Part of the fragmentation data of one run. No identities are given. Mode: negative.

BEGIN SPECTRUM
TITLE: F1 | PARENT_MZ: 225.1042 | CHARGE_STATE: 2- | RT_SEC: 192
mz	norm. int. %
79.9565	4
95.9510	1
96.9591	32
181.1228	2
225.1045	100
END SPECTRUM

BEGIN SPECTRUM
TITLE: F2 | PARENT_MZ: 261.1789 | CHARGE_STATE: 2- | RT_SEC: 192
mz	norm. int. %
79.9563	6
96.9591	100
99.0442	8
239.1203	6
252.1728	2
261.1791	76
END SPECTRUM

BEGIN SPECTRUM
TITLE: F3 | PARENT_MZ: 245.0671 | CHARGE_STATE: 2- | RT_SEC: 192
mz	norm. int. %
79.9564	3
96.9592	100
245.0674	17
393.1751	27
394.1786	2
END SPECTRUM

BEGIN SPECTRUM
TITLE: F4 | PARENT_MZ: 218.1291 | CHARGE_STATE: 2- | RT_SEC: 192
mz	norm. int. %
98.0000	11
114.0552	100
208.1342	13
218.1286	69
227.1402	52
234.2231	10
252.1609	22
260.2024	9
278.2124	11
294.2072	14
END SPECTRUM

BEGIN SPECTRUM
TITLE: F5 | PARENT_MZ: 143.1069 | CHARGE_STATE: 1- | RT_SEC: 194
mz	norm. int. %
77.9450	1
79.9601	1
91.8885	1
107.8847	1
139.1562	1
143.1071	100
END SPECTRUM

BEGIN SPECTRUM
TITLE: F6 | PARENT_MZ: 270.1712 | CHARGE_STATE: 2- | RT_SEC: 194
mz	norm. int. %
79.9562	4
96.0077	2
96.9591	17
98.0238	4
112.0400	3
141.0424	100
142.0503	27
208.1339	7
252.1609	72
255.1146	16
END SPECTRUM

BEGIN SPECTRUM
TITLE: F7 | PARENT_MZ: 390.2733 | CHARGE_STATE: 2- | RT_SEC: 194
mz	norm. int. %
390.2740	100
END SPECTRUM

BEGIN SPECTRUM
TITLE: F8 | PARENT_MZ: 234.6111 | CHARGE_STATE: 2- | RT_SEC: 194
mz	norm. int. %
79.9564	4
96.9591	22
98.9547	2
114.0550	3
116.0495	1
234.6115	100
261.1252	1
300.3287	1
328.1315	1
372.2636	2
END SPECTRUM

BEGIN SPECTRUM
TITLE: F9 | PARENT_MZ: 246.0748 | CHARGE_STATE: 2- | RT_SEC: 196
mz	norm. int. %
79.9563	5
96.9592	100
98.9551	10
98.9633	2
134.0063	4
165.9786	38
246.0753	81
393.1758	3
395.1900	20
END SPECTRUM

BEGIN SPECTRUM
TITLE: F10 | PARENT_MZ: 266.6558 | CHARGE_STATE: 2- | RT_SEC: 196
mz	norm. int. %
97.9999	3
112.0392	4
114.0552	22
208.1342	3
209.1316	8
211.1086	4
212.1297	4
266.6563	100
294.2080	10
460.2820	2
END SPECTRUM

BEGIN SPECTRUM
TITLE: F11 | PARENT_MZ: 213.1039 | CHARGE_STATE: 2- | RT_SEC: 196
mz	norm. int. %
79.9564	100
93.0334	3
95.9513	12
96.9591	15
163.0759	21
169.1221	2
183.1389	7
189.0915	2
213.1038	11
219.0693	2
END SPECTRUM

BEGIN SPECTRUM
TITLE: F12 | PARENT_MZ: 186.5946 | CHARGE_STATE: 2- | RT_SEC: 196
mz	norm. int. %
63.9614	3
79.9563	39
80.9642	6
97.0156	3
107.0493	100
147.0446	13
164.0712	8
186.5945	3
208.1345	2
226.1451	2
END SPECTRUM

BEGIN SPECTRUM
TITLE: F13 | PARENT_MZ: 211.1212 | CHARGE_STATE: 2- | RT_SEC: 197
mz	norm. int. %
79.9564	7
83.4971	4
86.0602	100
96.9589	9
97.9997	12
114.0552	75
208.1341	4
209.1175	9
211.1210	55
213.1245	76
END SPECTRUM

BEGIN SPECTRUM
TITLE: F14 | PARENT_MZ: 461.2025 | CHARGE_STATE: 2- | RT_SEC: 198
mz	norm. int. %
59.0128	22
71.0128	19
73.0285	17
97.9999	57
101.0235	22
113.0234	14
161.0450	46
179.0556	18
209.1183	100
296.1194	21
END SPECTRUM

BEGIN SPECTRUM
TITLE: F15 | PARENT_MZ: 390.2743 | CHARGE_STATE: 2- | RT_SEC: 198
mz	norm. int. %
390.2740	100
END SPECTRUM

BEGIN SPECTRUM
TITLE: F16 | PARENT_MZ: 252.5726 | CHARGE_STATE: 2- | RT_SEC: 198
mz	norm. int. %
79.9564	73
80.9641	5
106.9799	4
124.0066	1
163.0762	2
243.0338	2
252.5729	100
262.1122	26
425.1894	8
END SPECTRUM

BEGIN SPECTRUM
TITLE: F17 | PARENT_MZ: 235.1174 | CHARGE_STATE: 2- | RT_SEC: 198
mz	norm. int. %
79.9563	3
96.9591	17
98.9550	2
114.0552	4
116.0498	1
235.1172	100
261.1254	1
268.2075	1
329.1443	2
373.2747	1
END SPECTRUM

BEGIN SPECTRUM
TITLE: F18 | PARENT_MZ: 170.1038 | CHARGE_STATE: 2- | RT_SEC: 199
mz	norm. int. %
77.7678	8
130.0866	100
131.0906	41
170.1030	38
184.0975	19
185.0997	10
209.8855	9
253.1631	28
267.1801	11
281.1945	10
END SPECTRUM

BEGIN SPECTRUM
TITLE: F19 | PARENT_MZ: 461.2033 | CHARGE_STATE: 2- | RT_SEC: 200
mz	norm. int. %
59.0128	20
71.0128	17
73.0284	18
98.0000	50
101.0235	24
113.0235	16
161.0450	44
179.0557	16
209.1183	100
296.1195	18
END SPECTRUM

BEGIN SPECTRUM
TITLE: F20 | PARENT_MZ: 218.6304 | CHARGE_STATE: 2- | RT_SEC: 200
mz	norm. int. %
114.0551	100
115.0586	26
218.6302	61
227.1397	19
228.1447	16
235.2250	10
252.1600	13
253.1645	16
279.2150	10
295.2099	13
END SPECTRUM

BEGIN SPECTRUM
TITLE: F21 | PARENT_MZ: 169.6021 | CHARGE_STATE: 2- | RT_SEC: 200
mz	norm. int. %
128.0711	10
130.0866	100
140.1071	5
169.6025	24
184.0978	17
208.1702	10
236.2016	5
252.1604	20
266.1772	10
280.1924	10
END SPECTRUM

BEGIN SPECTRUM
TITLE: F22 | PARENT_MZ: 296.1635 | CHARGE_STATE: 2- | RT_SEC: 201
mz	norm. int. %
120.0809	8
124.0759	56
134.0967	9
257.1664	20
259.1823	12
289.1565	10
291.1719	19
296.1637	100
424.2608	14
468.2509	7
END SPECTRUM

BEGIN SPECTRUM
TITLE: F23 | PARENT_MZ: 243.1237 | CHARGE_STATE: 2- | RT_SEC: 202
mz	norm. int. %
96.9592	6
99.0442	5
99.0806	48
114.0552	26
130.0864	4
178.1599	3
190.0977	9
199.1340	17
199.1806	4
243.1241	100
END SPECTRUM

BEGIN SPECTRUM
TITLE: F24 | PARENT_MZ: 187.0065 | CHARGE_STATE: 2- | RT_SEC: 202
mz	norm. int. %
79.9563	26
80.9642	6
106.0414	1
107.0493	89
123.0441	1
187.0068	100
END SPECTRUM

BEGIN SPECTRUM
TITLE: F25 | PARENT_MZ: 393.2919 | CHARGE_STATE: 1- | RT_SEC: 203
mz	norm. int. %
79.9564	1
393.2929	100
END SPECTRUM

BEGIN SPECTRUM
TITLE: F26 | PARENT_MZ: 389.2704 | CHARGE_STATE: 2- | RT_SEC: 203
mz	norm. int. %
59.0129	1
89.0234	1
179.0559	1
389.2708	100
END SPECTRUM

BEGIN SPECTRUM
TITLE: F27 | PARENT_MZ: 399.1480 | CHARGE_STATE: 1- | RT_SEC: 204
mz	norm. int. %
79.9564	49
80.9642	3
135.0811	1
149.0602	1
150.0679	3
163.0759	7
243.0336	3
319.1922	3
399.1491	100
END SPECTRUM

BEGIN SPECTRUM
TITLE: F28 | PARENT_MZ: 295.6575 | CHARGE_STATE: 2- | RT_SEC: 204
mz	norm. int. %
120.0810	23
124.0760	96
125.0794	17
257.1663	42
258.1696	27
289.1563	28
290.1596	22
291.1718	10
295.6578	100
342.1558	10
END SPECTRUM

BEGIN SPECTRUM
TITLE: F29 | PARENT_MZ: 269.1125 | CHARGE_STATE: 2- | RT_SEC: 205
mz	norm. int. %
96.9592	23
99.0441	1
169.1343	1
181.1346	1
189.0918	2
207.1138	3
225.1250	2
269.1134	100
437.2025	2
441.2645	1
END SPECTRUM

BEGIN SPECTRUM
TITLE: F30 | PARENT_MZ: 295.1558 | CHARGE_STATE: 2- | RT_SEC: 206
mz	norm. int. %
120.0810	26
124.0760	100
245.1663	11
253.1714	13
257.1664	63
289.1564	45
295.1563	99
341.1513	15
422.2458	15
466.2358	12
END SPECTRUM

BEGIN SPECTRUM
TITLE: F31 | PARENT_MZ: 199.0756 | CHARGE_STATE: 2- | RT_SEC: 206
mz	norm. int. %
79.9564	100
93.0336	34
155.1072	3
163.0759	29
164.0796	2
199.0740	60
END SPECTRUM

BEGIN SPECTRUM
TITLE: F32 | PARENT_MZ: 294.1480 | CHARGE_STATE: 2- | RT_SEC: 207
mz	norm. int. %
120.0810	39
123.0682	39
124.0760	100
232.6139	16
243.1508	20
253.1715	20
255.1509	38
287.1409	29
289.1562	17
294.1487	78
END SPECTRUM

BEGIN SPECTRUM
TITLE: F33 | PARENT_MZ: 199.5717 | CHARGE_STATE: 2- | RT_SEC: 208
mz	norm. int. %
79.9564	100
80.9558	4
81.9522	9
93.0336	4
94.0369	3
163.0760	18
164.0794	16
199.5720	47
318.1840	5
319.1877	36
END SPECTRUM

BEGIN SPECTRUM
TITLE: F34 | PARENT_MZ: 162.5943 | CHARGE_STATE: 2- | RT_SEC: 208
mz	norm. int. %
91.0544	17
114.0552	11
116.0708	100
126.0912	8
162.5943	14
170.0821	17
183.1021	7
222.1873	11
239.1653	5
266.1779	18
END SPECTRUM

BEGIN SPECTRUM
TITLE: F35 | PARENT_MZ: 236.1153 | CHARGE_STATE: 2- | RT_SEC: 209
mz	norm. int. %
79.9562	1
81.9521	1
96.9591	8
98.9546	10
98.9630	2
236.1183	100
331.1426	1
373.2749	1
375.2825	1
END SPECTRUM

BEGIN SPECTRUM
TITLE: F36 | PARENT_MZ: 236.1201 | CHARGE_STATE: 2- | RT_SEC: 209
mz	norm. int. %
79.9563	1
81.9522	1
96.9591	9
98.9549	10
98.9632	2
236.1182	100
331.1426	1
373.2736	1
375.2840	1
END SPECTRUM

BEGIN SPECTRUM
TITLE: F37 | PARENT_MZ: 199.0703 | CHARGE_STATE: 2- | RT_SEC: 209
mz	norm. int. %
58.0288	1
72.0444	1
79.9564	100
93.0336	27
155.1072	3
163.0759	31
199.0727	63
243.0335	1
318.1841	33
319.1877	2
END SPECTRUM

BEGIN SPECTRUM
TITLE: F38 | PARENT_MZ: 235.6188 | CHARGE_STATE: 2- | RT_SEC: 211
mz	norm. int. %
79.9564	2
95.9512	1
96.9592	20
97.9583	1
98.9548	1
235.6194	100
329.1428	1
330.1465	1
374.2792	2
END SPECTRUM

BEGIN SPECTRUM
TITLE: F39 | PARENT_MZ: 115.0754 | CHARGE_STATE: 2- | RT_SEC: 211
mz	norm. int. %
68.9944	1
115.0756	100
END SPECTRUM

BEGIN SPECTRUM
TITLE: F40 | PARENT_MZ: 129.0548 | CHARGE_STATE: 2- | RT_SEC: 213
mz	norm. int. %
70.6979	3
83.8778	3
83.8870	3
83.9476	3
87.8345	4
92.0508	3
99.3117	3
107.8812	3
129.0550	100
134.1738	3
END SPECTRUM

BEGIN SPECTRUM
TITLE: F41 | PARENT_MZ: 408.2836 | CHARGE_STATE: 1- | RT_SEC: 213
mz	norm. int. %
69.0335	1
408.2848	100
END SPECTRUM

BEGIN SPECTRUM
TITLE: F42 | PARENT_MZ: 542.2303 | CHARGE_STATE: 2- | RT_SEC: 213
mz	norm. int. %
59.0128	22
71.0128	17
73.0284	22
98.0000	51
101.0235	29
113.0235	16
161.0451	64
179.0560	21
209.1182	100
377.1453	23
END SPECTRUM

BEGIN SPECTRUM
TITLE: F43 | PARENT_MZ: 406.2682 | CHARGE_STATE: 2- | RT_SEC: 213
mz	norm. int. %
69.0333	1
406.2690	100
END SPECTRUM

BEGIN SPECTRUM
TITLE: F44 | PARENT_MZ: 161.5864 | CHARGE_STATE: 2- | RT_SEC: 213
mz	norm. int. %
97.9995	5
112.0392	5
114.0552	100
124.0753	2
161.5860	4
168.0660	14
181.1224	4
183.1384	2
222.1129	4
264.1603	5
END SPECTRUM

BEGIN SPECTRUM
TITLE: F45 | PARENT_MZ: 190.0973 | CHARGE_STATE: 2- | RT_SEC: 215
mz	norm. int. %
66.0339	4
97.9995	2
112.0394	3
114.0552	100
115.0589	2
171.0772	7
178.1598	11
190.0972	2
222.1506	2
225.0876	2
END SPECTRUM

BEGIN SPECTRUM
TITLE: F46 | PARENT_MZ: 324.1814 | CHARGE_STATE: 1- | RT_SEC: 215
mz	norm. int. %
114.0552	100
324.1830	3
END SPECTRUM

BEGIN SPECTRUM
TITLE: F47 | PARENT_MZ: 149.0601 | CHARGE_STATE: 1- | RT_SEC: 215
mz	norm. int. %
87.9645	1
105.0700	40
107.0489	1
119.0486	3
122.0360	1
134.0255	1
149.0602	100
END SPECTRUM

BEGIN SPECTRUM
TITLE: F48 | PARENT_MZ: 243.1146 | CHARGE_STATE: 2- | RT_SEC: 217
mz	norm. int. %
79.9563	2
96.9592	19
114.0552	1
243.1153	100
345.1389	2
389.2708	1
427.2154	1
END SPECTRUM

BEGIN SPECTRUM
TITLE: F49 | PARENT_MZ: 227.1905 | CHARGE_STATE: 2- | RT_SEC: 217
mz	norm. int. %
98.0000	13
165.1286	2
183.1389	100
209.1181	13
END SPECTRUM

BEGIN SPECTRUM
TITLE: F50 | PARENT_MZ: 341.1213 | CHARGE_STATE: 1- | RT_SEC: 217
mz	norm. int. %
68.9947	50
112.9847	100
114.0188	4
131.0454	3
168.0538	6
183.1387	5
208.1334	2
227.1290	66
300.3247	1
323.1615	7
END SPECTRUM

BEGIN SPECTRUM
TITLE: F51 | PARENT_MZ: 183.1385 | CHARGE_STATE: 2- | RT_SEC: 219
mz	norm. int. %
59.0128	1
73.0285	1
109.0479	1
139.0589	2
165.1279	1
183.1389	100
END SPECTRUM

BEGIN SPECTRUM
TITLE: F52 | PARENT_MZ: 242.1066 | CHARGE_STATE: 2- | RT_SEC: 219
mz	norm. int. %
79.9563	5
95.9516	1
96.9591	24
124.0065	3
152.9855	1
242.1081	100
END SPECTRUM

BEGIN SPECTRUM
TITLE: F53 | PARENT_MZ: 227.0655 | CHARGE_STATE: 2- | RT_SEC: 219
mz	norm. int. %
97.9999	11
165.1277	2
183.1388	100
209.1185	12
END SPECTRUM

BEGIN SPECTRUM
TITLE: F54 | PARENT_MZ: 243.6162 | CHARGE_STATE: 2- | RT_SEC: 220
mz	norm. int. %
79.9564	2
95.9515	1
96.9592	17
97.9582	1
98.9553	1
243.6170	100
346.1416	1
390.2748	1
END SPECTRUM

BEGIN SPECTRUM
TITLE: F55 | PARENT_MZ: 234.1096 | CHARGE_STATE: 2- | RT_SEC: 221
mz	norm. int. %
79.9563	2
96.9592	32
234.1100	100
END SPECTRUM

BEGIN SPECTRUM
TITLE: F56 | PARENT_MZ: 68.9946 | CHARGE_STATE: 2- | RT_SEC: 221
mz	norm. int. %
68.9948	100
END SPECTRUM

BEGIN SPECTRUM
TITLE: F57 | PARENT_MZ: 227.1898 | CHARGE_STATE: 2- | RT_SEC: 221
mz	norm. int. %
97.9999	14
165.1284	2
183.1388	100
209.1183	12
END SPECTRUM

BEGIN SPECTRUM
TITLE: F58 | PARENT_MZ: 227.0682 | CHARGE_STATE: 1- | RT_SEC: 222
mz	norm. int. %
98.0000	11
165.1282	1
183.1388	100
209.1185	12
END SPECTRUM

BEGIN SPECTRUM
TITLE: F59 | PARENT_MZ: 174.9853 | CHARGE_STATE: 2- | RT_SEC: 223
mz	norm. int. %
68.9947	63
112.9847	100
END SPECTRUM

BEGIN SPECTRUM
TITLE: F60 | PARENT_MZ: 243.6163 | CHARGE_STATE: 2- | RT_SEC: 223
mz	norm. int. %
79.9563	1
96.9592	16
98.9549	1
243.6170	100
346.1415	1
390.2734	1
END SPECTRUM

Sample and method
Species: Homo sapiens
Acquired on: Thermo Q Exactive HF hybrid Orbitrap
Preparation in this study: Stool polar metabolite extraction at 10 mg/mL; HILIC (SeQuant ZIC-pHILIC) LC-MS/MS on Thermo Q Exactive HF with data-dependent acquisition.
Study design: Global polar stool metabolomics in children at high risk of peanut allergy, comparing those who developed peanut allergy with those who stayed tolerant. Stool was sampled in infancy and again in mid-childhood from the same children.
Material: feces
Time: infancy
Clinical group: not peanut allergic (tolerant)
This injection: allergic infant: Tolerant infant
Project: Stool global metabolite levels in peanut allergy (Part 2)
